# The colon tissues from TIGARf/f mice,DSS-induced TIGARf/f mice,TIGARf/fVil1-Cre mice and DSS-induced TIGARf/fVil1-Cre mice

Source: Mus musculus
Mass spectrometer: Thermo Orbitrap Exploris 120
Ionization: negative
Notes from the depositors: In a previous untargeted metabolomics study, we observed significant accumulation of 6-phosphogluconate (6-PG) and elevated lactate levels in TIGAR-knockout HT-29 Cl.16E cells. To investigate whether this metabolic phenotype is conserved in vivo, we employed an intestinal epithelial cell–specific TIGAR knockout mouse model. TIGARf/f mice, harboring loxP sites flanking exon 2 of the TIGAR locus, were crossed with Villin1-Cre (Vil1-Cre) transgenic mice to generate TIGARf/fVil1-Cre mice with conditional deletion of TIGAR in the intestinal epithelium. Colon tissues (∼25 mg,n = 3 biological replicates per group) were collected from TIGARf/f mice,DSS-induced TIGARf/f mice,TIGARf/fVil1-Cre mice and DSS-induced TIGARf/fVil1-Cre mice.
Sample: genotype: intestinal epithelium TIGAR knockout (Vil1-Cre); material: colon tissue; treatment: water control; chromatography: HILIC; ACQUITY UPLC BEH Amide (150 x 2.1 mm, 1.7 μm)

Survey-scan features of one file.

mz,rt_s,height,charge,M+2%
203.0872,347,3.4e5,-,-
80.9652,347,2.7e5,-,-
648.0451,347,1.6e5,-,-
646.0476,347,4.8e5,-,-
137.9867,347,3.4e5,-,-
281.9965,347,2.6e5,-,-
205.9221,347,2.1e5,-,-
94.9807,347,1.5e5,-,-
146.0459,348,1.1e6,-,-
211.0013,348,4.9e5,-,-
116.0353,348,2.9e5,-,-
793.0446,348,2.6e5,-,-
809.0181,348,2.5e5,-,-
934.0327,348,1.5e5,-,-
918.0587,348,1.5e5,-,-
543.0152,348,4.1e5,-,-
116.9285,348,2.5e5,-,-
74.0247,348,1.5e5,-,-
84.9907,348,1.5e5,-,-
217.0830,348,1.5e5,-,-
815.0264,348,1.4e5,-,-
668.0301,348,1.4e5,-,-
114.0561,348,8.3e5,-,-
272.9999,348,5.8e5,-,-
417.9999,348,5.5e5,-,-
580.9708,348,3.3e5,-,-
564.9971,348,2.6e5,-,-
85.0043,348,9.9e5,-,-
100.0040,348,1.9e5,-,-
515.9771,348,1.6e5,-,-
500.0034,348,1.3e5,-,-
112.9856,349,8.0e5,-,-
224.9589,349,2.3e5,-,-
169.8777,349,2.2e5,-,-
398.1233,349,1.9e5,-,-
288.0135,349,1.6e5,-,-
118.9926,349,1.5e5,-,-
229.0078,349,1.5e5,-,-
126.0036,349,1.1e6,-,-
89.0244,349,1.1e6,-,-
139.0262,349,9.2e5,-,-
119.0170,349,4.0e5,-,-
341.0832,349,2.7e5,1,-
83.0250,349,2.6e5,-,-
96.0203,349,2.5e5,-,-
370.0161,349,1.9e5,-,-
467.9933,349,1.4e5,-,-
409.3108,349,1.1e6,1,-
167.8776,349,2.5e5,-,-
278.0881,349,1.9e5,-,-
204.0778,350,3.3e5,1,-
221.0307,350,2.4e5,-,-
325.0890,350,2.1e5,1,-
275.0320,350,2.0e5,-,-
119.9761,350,5.9e5,-,-
210.0384,350,4.5e5,1,-
83.0251,350,2.7e5,-,-
143.9914,351,6.3e5,-,-
162.9399,351,1.7e5,-,-
101.0244,351,1.7e5,-,-
172.9579,352,2.2e5,-,-
239.0708,352,1.8e5,-,-
143.9915,352,6.7e5,-,-
89.0243,352,7.3e5,-,-
116.9725,353,1.9e5,-,-
103.0401,353,1.3e5,-,-
319.0946,354,1.0e6,1,4
89.0244,354,8.6e5,-,-
322.0691,354,8.0e5,1,5
120.0316,354,3.5e5,-,-
158.9391,354,2.8e5,-,-
335.0687,354,1.7e5,-,-
119.0170,354,4.2e5,-,-
401.0974,354,1.6e5,-,-
116.9286,354,1.6e5,-,-
89.0244,355,7.4e5,-,-
143.9914,355,6.7e5,-,-
132.0302,356,1.8e5,-,-
143.9914,356,7.2e5,-,-
119.9470,356,1.7e5,-,-
360.0709,357,1.6e5,1,-
116.9725,358,2.2e5,-,-
119.9761,358,1.8e5,-,-
181.0289,358,4.6e5,1,-
154.9474,358,2.4e5,-,-
232.9247,359,1.6e5,-,-
143.9914,360,7.2e5,-,-
120.0316,360,3.3e5,-,-
116.9285,360,1.4e5,-,-
111.0200,361,2.3e5,-,-
119.9761,361,1.8e5,-,-
87.0088,362,7.4e5,-,-
498.3545,362,5.5e5,1,-
470.3233,362,3.2e5,1,-
83.0251,362,2.3e5,-,-
754.9734,362,1.6e5,-,-
672.9707,362,1.6e5,-,-
150.0422,362,1.5e5,-,-
89.0244,362,6.9e5,-,-
442.2916,362,1.6e5,-,-
495.3804,362,1.4e5,-,-
320.9973,362,3.5e5,-,-
93.0207,362,2.5e5,-,-
204.0526,362,2.2e5,-,-
198.0384,362,1.5e5,-,-
918.9791,362,1.4e5,-,-
402.9995,362,7.1e5,-,-
266.0815,363,2.8e5,-,-
447.0341,363,1.7e5,-,-
463.0121,363,6.0e5,-,-
381.0086,363,4.0e5,-,-
961.5492,363,8.6e5,-,-
1002.5501,363,6.9e5,-,-
196.9943,363,4.1e5,-,-
1014.0289,363,4.1e5,-,-
879.5467,363,4.1e5,-,-
362.9811,363,3.9e5,-,-
388.0459,363,2.0e5,-,-
701.0219,364,1.1e6,-,-
209.0043,364,8.3e5,-,-
88.5609,364,6.7e5,-,-
783.0258,364,5.5e5,-,-
627.0185,364,5.0e5,-,-
345.0151,364,4.7e5,-,-
427.0183,364,4.2e5,-,-
127.9966,364,3.9e5,-,-
79.5607,364,3.9e5,-,-
718.0116,364,3.8e5,-,-
76.2563,364,3.2e5,-,-
444.9843,364,3.2e5,-,-
526.9874,364,2.9e5,-,-
977.0211,364,2.7e5,-,-
96.7573,364,2.6e5,-,-
263.0124,364,2.6e5,-,-
657.9995,364,2.6e5,-,-
106.7839,364,2.5e5,-,-
118.9696,364,2.4e5,-,-
137.7594,364,2.4e5,-,-
206.0046,364,2.0e5,-,-
932.0265,364,7.6e5,-,-
813.0146,364,6.7e5,-,-
891.0255,364,6.2e5,2,-
492.9904,364,5.4e5,-,-
973.5303,364,3.7e5,-,-
552.0634,364,3.3e5,-,-
990.0213,364,3.1e5,-,-
865.0276,364,3.0e5,-,-
732.0165,364,2.9e5,-,-
203.0740,364,2.9e5,-,-
82.0037,364,2.6e5,-,-
99.0064,364,2.6e5,-,-
709.0208,364,2.3e5,-,-
738.9993,364,1.1e6,1,-
574.9931,364,9.5e5,-,-
173.0568,364,9.4e5,-,-
242.0435,364,8.9e5,-,-
973.0273,364,6.4e5,-,-
920.5477,364,5.3e5,2,-
280.9787,364,3.7e5,-,-
608.9905,364,3.7e5,-,-
932.5290,364,3.5e5,-,-
97.6723,364,3.5e5,-,-
850.0232,364,3.5e5,2,-
1014.5307,364,3.4e5,-,-
947.0312,364,3.1e5,-,-
1031.0257,364,3.0e5,-,-
867.0172,364,2.8e5,-,-
201.0709,364,2.7e5,-,-
470.0545,364,2.6e5,-,-
791.0245,364,2.4e5,-,-
656.9964,364,1.0e6,-,-
472.0038,364,8.4e5,-,-
509.0217,364,7.8e5,-,-
307.9978,364,6.7e5,-,-
554.0071,364,6.3e5,-,-
1043.5522,364,6.3e5,2,-
70.4492,364,3.8e5,-,-
607.5464,364,3.3e5,-,-
908.0199,364,2.5e5,-,-
731.0124,365,1.1e6,-,-
485.0026,365,9.0e5,1,-
299.0062,365,5.3e5,-,-
895.0180,365,3.4e5,-,-
93.0206,365,2.9e5,-,-
1026.0097,365,2.6e5,-,-
944.0066,365,1.9e5,-,-
116.9725,365,4.9e5,-,-
636.0100,365,4.8e5,-,-
410.9871,365,4.2e5,-,-
545.0150,365,3.8e5,-,-
591.0247,365,2.5e5,-,-
772.9948,365,1.5e5,-,-
690.9939,365,2.6e5,-,-
568.0097,365,2.3e5,-,-
780.0001,365,1.4e5,-,-
235.9737,366,5.3e5,-,-
569.0073,366,1.9e5,-,-
368.1556,366,1.6e5,-,-
102.0561,366,1.5e5,-,-
303.0338,366,1.4e5,-,-
